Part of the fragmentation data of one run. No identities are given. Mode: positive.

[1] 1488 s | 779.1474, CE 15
#m/z  abundance
779.1443  100.0
175.9620  33.4
329.6561  7.6
549.4907  6.1
524.4717  6.0
687.7589  5.6
718.2426  5.4
509.4556  4.9
585.6002  4.7
473.7023  4.4
538.8920  4.1
283.2588  3.6
375.0361  3.6
112.8952  3.4
337.8205  3.3
517.7734  3.1
480.0931  3.0
285.0479  2.9

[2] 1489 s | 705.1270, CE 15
#m/z  abundance
705.1266  100.0
111.8449  40.7
112.8951  9.8
665.2697  8.0
248.7844  7.2
474.0118  7.0
484.5927  6.8
621.1997  6.7
310.2852  6.6
427.0722  6.3
579.3473  6.2
680.3827  6.2
332.2042  5.0
510.0267  5.0
283.2578  4.9
626.4046  4.6
689.6956  4.6
123.9172  4.4

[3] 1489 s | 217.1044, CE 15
#m/z  abundance
163.1223  100.0
203.0880  95.0
161.0940  87.5
192.1607  87.5
148.8266  80.0
170.1244  78.6
217.1039  77.5
170.1300  76.6
153.9788  75.0
214.0726  72.5
105.0457  70.0
112.1208  67.5
209.0145  60.0
163.1278  55.0
132.0563  50.0
186.1254  49.6
174.0947  47.5
148.8105  47.2

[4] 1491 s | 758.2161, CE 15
#m/z  abundance
281.0504  100.0
341.0160  43.5
282.0522  29.1
221.0847  26.3
147.0658  24.8
283.0473  17.5
207.0317  16.7
326.9644  16.7
415.0349  16.2
355.0684  15.1
503.1032  14.3
342.0175  12.5
758.2239  11.0
430.0855  10.5
429.0833  9.9
343.0132  8.9
416.0337  7.9
266.9975  7.4

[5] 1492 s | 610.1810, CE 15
#m/z  abundance
355.0676  100.0
266.9982  72.4
221.0837  52.0
281.0498  44.2
356.0696  39.0
400.9807  19.9
265.0184  19.2
357.0719  16.7
610.1759  15.6
267.9962  14.7
357.0641  14.4
221.0889  14.0
222.0840  12.5
282.0508  12.3
147.0672  11.4
307.2284  10.8
207.0325  10.2
400.9887  8.6

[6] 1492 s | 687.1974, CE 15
#m/z  abundance
343.0141  100.0
431.0863  38.3
341.0211  35.6
221.0854  35.2
207.0323  31.6
357.0696  30.2
342.0142  26.5
147.0654  24.9
430.0860  20.2
283.0457  20.1
687.1907  19.2
281.0503  17.3
432.0827  16.9
341.0139  16.2
267.9993  16.1
355.0677  15.6
344.0175  15.6
402.9787  14.8

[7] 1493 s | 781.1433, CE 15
#m/z  abundance
781.1475  100.0
472.3507  13.8
671.9562  13.1
523.4694  12.6
654.9867  10.3
641.5009  8.0
239.0703  7.7
495.4294  7.5
718.8499  7.5
509.4625  7.0
510.4492  6.5
471.7384  6.3
386.7810  6.2
771.8705  6.2
645.8206  6.0
602.1819  5.8
109.0662  5.8
171.1155  5.7

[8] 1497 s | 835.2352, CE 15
#m/z  abundance
357.0662  100.0
355.0687  81.2
356.0703  69.5
281.0509  64.0
221.0841  57.9
283.0472  43.2
282.0518  40.7
266.9998  40.5
835.2387  31.1
356.0612  26.4
284.0492  24.4
358.0657  23.1
343.0144  18.5
223.0817  16.9
207.0325  15.3
268.9973  13.5
267.9990  13.4
149.0442  13.4

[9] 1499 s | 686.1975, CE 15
#m/z  abundance
343.0140  100.0
342.0162  94.5
341.0167  77.1
431.0826  67.3
430.0887  60.1
207.0305  51.8
221.0837  51.8
429.0874  46.6
355.0715  41.0
281.0508  36.8
356.0694  31.6
147.0661  30.6
267.9981  29.6
344.0165  28.7
266.9979  28.6
268.9959  26.0
686.2017  23.7
357.0666  23.0

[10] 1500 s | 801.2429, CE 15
#m/z  abundance
343.9766  100.0
568.0741  48.2
356.2856  46.1
793.4662  44.7
528.3814  39.7
665.4236  38.3
785.7629  36.2
178.1710  34.7
758.5148  32.6
591.3532  27.7
709.9180  27.7
792.8500  27.7
797.0964  27.7
117.0939  27.0
273.8031  26.2
670.1974  25.5
279.1586  24.8
469.2136  24.8

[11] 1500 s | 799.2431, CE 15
#m/z  abundance
214.1867  100.0
796.7350  40.2
112.8974  37.3
664.4402  28.7
717.9374  28.7
551.1240  27.8
537.4071  26.8
139.0479  26.3
266.9998  25.4
477.2509  21.5
255.2341  21.1
604.3588  21.1
723.5557  21.1
658.9239  20.6
675.0192  20.6
337.2707  19.6
176.8774  18.8
385.3692  18.7

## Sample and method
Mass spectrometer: Waters SYNAPT G2-S
